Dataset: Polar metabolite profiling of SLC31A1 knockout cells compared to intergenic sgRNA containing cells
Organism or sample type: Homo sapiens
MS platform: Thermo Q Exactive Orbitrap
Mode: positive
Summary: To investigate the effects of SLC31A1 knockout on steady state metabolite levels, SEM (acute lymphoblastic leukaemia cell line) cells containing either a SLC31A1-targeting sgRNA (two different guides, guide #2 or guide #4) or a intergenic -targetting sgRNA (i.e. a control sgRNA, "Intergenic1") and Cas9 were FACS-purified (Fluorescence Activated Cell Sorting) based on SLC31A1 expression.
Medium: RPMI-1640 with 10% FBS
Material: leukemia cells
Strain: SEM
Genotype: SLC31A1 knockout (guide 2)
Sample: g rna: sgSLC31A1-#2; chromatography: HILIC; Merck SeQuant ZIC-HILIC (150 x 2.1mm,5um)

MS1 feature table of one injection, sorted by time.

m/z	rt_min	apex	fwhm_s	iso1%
117.076	8.76	2.9e5	5	-
261.121	8.76	1.7e5	6	-
167.081	8.76	1.2e5	54	-
416.224	8.76	1.2e5	5	-
275.135	8.76	1.2e5	6	-
581.009	8.76	9.7e4	8	-
231.047	8.78	3.4e5	14	-
277.199	8.78	2.8e5	14	-
250.988	8.78	2.6e5	12	-
270.034	8.78	1.1e5	5	-
170.045	8.80	7.1e5	15	-
332.095	8.80	5.3e5	16	-
268.036	8.80	2.3e5	10	-
259.025	8.80	2.1e5	5	-
220.133	8.80	2.0e5	12	-
161.092	8.80	1.4e5	8	-
310.113	8.82	6.4e5	14	16
218.114	8.82	5.7e5	17	-
157.074	8.82	4.5e5	13	-
124.073	8.82	3.5e5	12	-
178.059	8.82	1.7e5	8	-
124.079	8.82	1.2e5	6	-
167.092	8.84	3.9e5	12	-
361.087	8.84	3.8e5	8	-
199.071	8.84	3.0e5	12	-
414.064	8.84	2.8e5	9	-
400.243	8.84	2.8e5	55	-
88.060	8.84	2.8e5	10	-
100.055	8.84	2.4e5	13	-
137.071	8.84	1.9e5	36	-
102.071	8.84	1.7e5	9	-
225.050	8.84	1.5e5	10	-
163.087	8.84	1.4e5	8	-
195.088	8.84	1.1e5	12	-
133.074	8.86	9.6e5	6	-
284.106	8.86	8.0e5	8	-
117.076	8.86	7.0e5	8	-
117.082	8.86	4.4e5	12	-
132.035	8.86	1.9e5	13	-
82.052	8.86	1.2e5	13	-
399.031	8.86	1.2e5	9	-
71.072	8.86	1.1e5	6	-
98.984	8.88	4.6e5	5	-
114.066	8.88	3.5e5	10	-
197.056	8.88	3.2e5	23	-
165.079	8.88	2.8e5	12	-
295.057	8.88	2.6e5	39	-
255.059	8.88	2.5e5	9	-
233.056	8.88	2.5e5	12	-
89.068	8.88	2.3e5	9	-
165.113	8.88	2.1e5	124	-
221.018	8.88	1.9e5	8	-
156.129	8.88	1.4e5	7	-
138.066	8.88	1.3e5	17	-
165.101	8.88	1.3e5	10	-
395.994	8.88	1.0e5	9	-
135.096	8.90	7.3e5	12	-
296.065	8.90	5.0e5	9	-
175.072	8.90	4.6e5	10	-
86.096	8.90	3.9e5	9	-
270.110	8.90	2.1e5	8	-
100.039	8.90	1.7e5	55	-
171.117	8.90	1.2e5	10	-
191.111	8.90	1.1e5	13	-
213.123	8.90	1.0e5	10	-
566.156	8.90	1.0e5	27	-
294.109	8.92	6.0e5	12	-
432.143	8.92	3.5e5	10	-
71.073	8.92	3.3e5	8	-
212.177	8.92	1.8e5	16	-
166.062	8.92	1.5e5	6	-
240.099	8.92	1.3e5	14	-
140.011	8.92	1.2e5	8	-
393.102	8.92	1.2e5	22	-
87.079	8.92	1.2e5	8	-
74.096	8.94	1.1e6	14	-
259.107	8.94	1.1e6	12	-
215.066	8.94	8.4e5	15	-
290.135	8.94	2.5e5	9	-
390.059	8.94	2.4e5	18	-
125.107	8.94	1.6e5	22	-
296.050	8.94	1.6e5	16	-
120.044	8.94	1.4e5	13	-
343.164	8.94	1.3e5	8	-
133.063	8.96	5.8e5	9	-
257.996	8.96	5.2e5	9	-
98.984	8.96	4.2e5	7	-
258.132	8.96	4.1e5	9	-
198.040	8.96	3.0e5	12	-
196.064	8.96	2.3e5	10	-
521.103	8.96	1.6e5	18	-
292.014	8.96	1.4e5	13	-
688.111	8.96	1.3e5	14	-
420.331	8.96	1.3e5	22	-
399.048	8.96	9.7e4	12	-
405.209	8.98	5.2e5	15	-
343.153	8.98	2.8e5	14	-
109.101	8.98	2.3e5	65	-
258.061	8.98	2.1e5	13	-
243.097	8.98	1.3e5	22	-
308.984	8.98	1.1e5	12	-
132.026	9.00	4.0e5	12	-
132.107	9.00	3.5e5	7	-
258.054	9.00	2.6e5	21	-
293.097	9.00	2.0e5	14	-
420.318	9.00	1.8e5	265	-
141.066	9.00	1.7e5	14	-
248.076	9.00	1.6e5	15	-
84.064	9.00	1.4e5	67	-
397.040	9.00	1.3e5	7	-
172.097	9.00	1.1e5	16	-
234.149	9.00	1.1e5	22	-
165.145	9.00	9.8e4	7	-
358.114	9.01	8.0e5	9	-
363.070	9.01	7.1e5	9	-
392.287	9.01	3.4e5	138	-
362.073	9.01	2.3e5	6	-
379.029	9.01	2.3e5	7	-
316.059	9.01	2.3e5	23	-
430.136	9.01	2.2e5	8	-
149.044	9.01	2.0e5	8	-
357.118	9.01	1.8e5	8	-
212.179	9.01	1.8e5	10	-
665.164	9.01	1.3e5	17	-
101.017	9.01	1.3e5	7	-
123.988	9.01	1.1e5	9	-
205.082	9.01	1.1e5	14	-
218.066	9.03	6.3e5	12	-
200.055	9.03	6.2e5	16	-
212.087	9.03	4.6e5	17	-
385.051	9.03	3.4e5	12	-
379.043	9.03	2.1e5	8	-
93.059	9.03	1.6e5	7	-
305.067	9.03	1.5e5	6	-
309.129	9.03	1.5e5	9	-
788.612	9.03	1.2e5	15	-
135.089	9.03	1.2e5	10	-
951.042	9.03	1.2e5	7	-
186.076	9.03	1.1e5	17	-
217.107	9.03	1.1e5	10	-
216.087	9.03	1.0e5	13	-
113.023	9.03	9.7e4	9	-
130.159	9.05	4.0e5	127	-
217.129	9.05	2.8e5	13	-
194.066	9.05	2.7e5	18	-
131.082	9.05	2.6e5	13	-
241.034	9.05	2.0e5	9	-
226.993	9.05	1.8e5	18	-
186.087	9.05	1.6e5	18	-
272.076	9.05	1.3e5	17	-
134.045	9.05	1.3e5	13	-
154.050	9.05	1.2e5	17	-
195.088	9.05	1.1e5	20	-
183.077	9.05	9.8e4	10	-
211.019	9.07	6.9e5	21	-
293.010	9.07	5.2e5	17	-
288.055	9.07	4.4e5	17	-
188.103	9.07	4.3e5	12	-
544.174	9.07	3.5e5	17	34
166.071	9.07	3.5e5	14	-
238.092	9.07	2.8e5	16	-
275.087	9.07	1.7e5	17	-
229.082	9.07	1.6e5	14	-
263.087	9.07	1.6e5	16	-
250.111	9.07	1.3e5	17	-
687.144	9.07	1.2e5	12	-
467.043	9.07	1.1e5	12	-
760.581	9.07	1.1e5	14	-
268.103	9.07	1.0e5	13	-
253.067	9.07	9.9e4	9	-
371.041	9.09	5.8e5	28	-
280.102	9.09	5.5e5	16	-
208.081	9.09	4.0e5	15	-
250.092	9.09	3.3e5	15	-
141.999	9.09	2.8e5	13	-
270.054	9.09	2.8e5	18	-
303.068	9.09	2.6e5	13	-
207.048	9.09	2.6e5	20	-
370.987	9.09	2.2e5	10	-
561.094	9.09	1.4e5	8	-
160.060	9.09	1.3e5	13	-
126.091	9.09	1.2e5	17	-
174.076	9.09	1.1e5	16	-
203.055	9.09	1.0e5	15	-
155.045	9.11	9.0e5	10	-
119.045	9.11	6.4e5	10	-
261.058	9.11	6.1e5	10	-
192.087	9.11	5.3e5	13	-
358.071	9.11	4.1e5	25	-
237.108	9.11	1.8e5	9	-
319.063	9.11	1.7e5	9	-
170.117	9.11	1.3e5	17	-
235.092	9.11	1.3e5	16	-
278.086	9.11	1.2e5	13	-
160.097	9.11	1.2e5	20	-
181.061	9.11	1.2e5	13	-
191.111	9.11	1.0e5	12	-
231.047	9.13	6.4e5	8	-
250.051	9.13	4.7e5	10	-
333.102	9.13	2.5e5	13	-
261.121	9.13	2.0e5	8	-
212.109	9.13	1.7e5	13	-
329.145	9.13	1.5e5	13	-
333.112	9.13	1.2e5	9	-
211.071	9.13	1.2e5	16	-
148.060	9.15	6.3e5	12	-
377.202	9.15	2.5e5	9	-
222.097	9.15	2.2e5	9	-
381.145	9.15	2.0e5	8	-
147.095	9.15	2.0e5	15	-
326.012	9.15	1.5e5	8	-
278.124	9.15	1.4e5	16	-
194.102	9.15	1.2e5	17	-
163.075	9.15	1.0e5	16	-
72.081	9.17	6.0e5	10	-
377.051	9.17	3.5e5	29	-
192.040	9.17	2.5e5	9	-
339.107	9.17	2.5e5	7	-
370.052	9.17	2.4e5	8	-
502.136	9.17	1.8e5	7	-
194.052	9.17	1.7e5	12	-
310.049	9.17	1.3e5	15	-
223.071	9.17	1.1e5	12	-
426.047	9.19	6.6e5	10	-
559.157	9.19	3.6e5	8	-
517.121	9.19	1.7e5	6	-
128.082	9.19	1.4e5	10	-
296.085	9.19	1.3e5	45	-
73.789	9.21	1.7e5	8	-
173.137	9.21	1.5e5	104	-
219.174	9.21	1.3e5	9	-
147.069	9.23	1.0e6	14	-
136.062	9.23	9.5e5	18	-
345.076	9.23	2.5e5	10	-
304.161	9.23	2.3e5	14	-
125.038	9.23	1.8e5	38	-
137.035	9.23	1.3e5	12	-
147.028	9.25	6.1e5	5	-
132.102	9.25	1.5e5	14	-
212.175	9.25	1.4e5	12	-
112.112	9.25	1.2e5	16	-
130.089	9.26	1.1e6	7	-
130.040	9.26	3.0e5	8	-
85.052	9.26	2.7e5	7	-
229.118	9.26	2.7e5	18	-
147.066	9.26	2.7e5	14	-
130.036	9.26	2.1e5	14	-
130.033	9.26	1.9e5	15	-
130.064	9.26	1.7e5	14	-
147.055	9.26	1.5e5	8	-
199.180	9.26	1.5e5	23	-
110.027	9.28	5.4e5	12	-
542.069	9.28	4.8e5	12	-
155.107	9.28	4.0e5	32	-
185.032	9.28	3.9e5	10	-
428.036	9.28	3.8e5	12	-
686.096	9.28	3.4e5	8	-
524.058	9.28	2.0e5	14	-
151.048	9.30	7.0e5	8	-
191.040	9.30	5.4e5	9	-
225.054	9.30	5.2e5	13	-
73.790	9.30	3.5e5	8	-
358.164	9.30	3.4e5	12	-
290.269	9.30	2.5e5	28	-
315.114	9.30	2.1e5	8	-
315.127	9.30	1.8e5	8	-
172.074	9.30	1.7e5	14	-
157.170	9.30	1.7e5	16	-
85.028	9.30	1.6e5	15	-
312.092	9.30	1.4e5	27	-
207.014	9.30	1.2e5	6	-
82.065	9.30	1.2e5	12	-
85.041	9.30	1.0e5	10	-
293.145	9.32	5.5e5	9	-
152.032	9.32	3.5e5	9	-
85.052	9.32	3.1e5	12	-
80.049	9.32	2.3e5	8	-
268.081	9.32	1.2e5	7	-
75.031	9.32	1.1e5	14	-
130.043	9.34	7.5e5	14	-
207.124	9.34	2.6e5	17	-
190.119	9.34	2.0e5	14	-
230.140	9.34	1.8e5	44	-
171.138	9.34	1.7e5	16	-
208.154	9.34	1.3e5	34	-
207.047	9.34	1.1e5	21	-
147.123	9.36	8.4e5	5	-
235.634	9.36	6.6e5	15	24
147.027	9.36	5.8e5	9	-
130.058	9.36	3.8e5	13	-
216.063	9.36	1.8e5	7	-
130.023	9.36	1.2e5	10	-
234.185	9.36	1.2e5	45	-
809.519	9.36	1.1e5	13	-
184.060	9.38	2.5e5	14	-
191.055	9.38	1.4e5	9	-
331.002	9.38	1.2e5	40	-
224.128	9.38	1.2e5	42	-
219.174	9.38	1.1e5	19	-
220.081	9.40	6.1e5	13	-
167.048	9.40	4.9e5	10	-
259.092	9.40	1.7e5	12	-
773.074	9.40	1.5e5	5	-
170.117	9.40	1.1e5	21	-
173.044	9.42	8.2e5	9	-
148.004	9.42	5.5e5	13	-
125.071	9.42	5.2e5	51	-
398.032	9.42	2.8e5	8	-
251.036	9.42	2.5e5	7	-
130.091	9.42	1.8e5	8	-
243.097	9.42	1.8e5	6	-
108.011	9.42	1.7e5	10	-
420.015	9.42	1.4e5	7	-
230.066	9.42	1.2e5	22	-
176.103	9.44	1.8e5	9	-
316.982	9.44	1.5e5	9	-
523.048	9.44	1.5e5	5	-
273.018	9.44	1.2e5	5	-
189.087	9.44	1.1e5	22	-
230.044	9.44	1.1e5	7	-
420.331	9.44	1.1e5	22	-
127.021	9.44	1.1e5	6	-
192.087	9.44	1.0e5	16	-
89.079	9.44	9.7e4	12	-
169.986	9.46	6.6e5	15	-
157.061	9.46	2.0e5	10	-
389.177	9.46	1.9e5	9	-
344.065	9.46	1.9e5	10	-
280.045	9.46	1.9e5	8	-
213.037	9.46	1.8e5	7	-
502.065	9.46	1.1e5	17	-
329.193	9.46	1.1e5	8	-
212.175	9.46	1.0e5	6	-
473.119	9.48	8.0e5	10	16
116.034	9.48	7.1e5	12	-
74.023	9.48	2.0e5	12	-
143.034	9.48	1.7e5	13	-
171.017	9.48	1.7e5	8	-
134.058	9.48	1.3e5	9	-
260.076	9.48	1.3e5	16	-
258.054	9.48	1.2e5	22	-
208.082	9.48	1.1e5	21	-
199.071	9.50	4.5e5	10	-
231.097	9.50	3.9e5	12	-
177.025	9.50	2.3e5	12	-
268.102	9.50	1.8e5	20	-
161.044	9.50	1.6e5	8	-
72.044	9.50	1.5e5	19	-
212.081	9.50	1.2e5	12	-
124.041	9.50	1.2e5	20	-
333.107	9.50	1.1e5	15	-
276.155	9.50	1.0e5	7	-
277.053	9.50	9.8e4	12	-
88.039	9.52	2.6e5	10	-
324.071	9.52	1.9e5	10	-
142.050	9.52	1.8e5	25	-
163.050	9.52	1.6e5	14	-
167.081	9.52	1.3e5	14	-
306.060	9.52	1.3e5	7	-
365.105	9.52	1.3e5	16	-
181.061	9.52	1.2e5	19	-
342.102	9.53	6.0e5	12	-
247.092	9.53	4.8e5	12	-
347.058	9.53	2.9e5	10	-
161.096	9.53	1.5e5	23	-
134.045	9.53	1.3e5	12	-
172.060	9.55	9.2e5	10	-
245.077	9.55	5.5e5	12	-
128.071	9.55	1.8e5	10	-
157.097	9.55	1.0e5	20	-
278.087	9.55	9.7e4	9	-
101.060	9.57	9.3e5	21	-
162.076	9.57	4.8e5	17	-
201.039	9.57	3.5e5	10	-
248.124	9.57	2.9e5	14	-
144.066	9.57	2.3e5	15	-
191.066	9.57	2.1e5	12	-
361.171	9.57	1.8e5	10	-
255.059	9.57	1.4e5	13	-
187.071	9.57	1.1e5	21	-
401.068	9.57	1.0e5	8	-
263.074	9.59	6.7e5	9	-
285.069	9.59	3.2e5	12	-
100.076	9.59	3.1e5	12	-
227.148	9.59	2.4e5	10	-
129.102	9.59	2.0e5	21	-
228.027	9.59	1.9e5	9	-
211.071	9.59	1.7e5	15	-
227.066	9.59	1.4e5	8	-
262.092	9.59	1.3e5	17	-
433.095	9.59	1.1e5	10	-
211.019	9.59	1.0e5	13	-
261.121	9.61	2.2e5	14	-
166.071	9.61	2.2e5	16	-
182.045	9.61	2.0e5	13	-
238.092	9.61	1.9e5	16	-
391.193	9.61	1.8e5	13	-
228.050	9.61	1.3e5	12	-
125.023	9.61	1.3e5	13	-
431.079	9.61	1.1e5	13	-
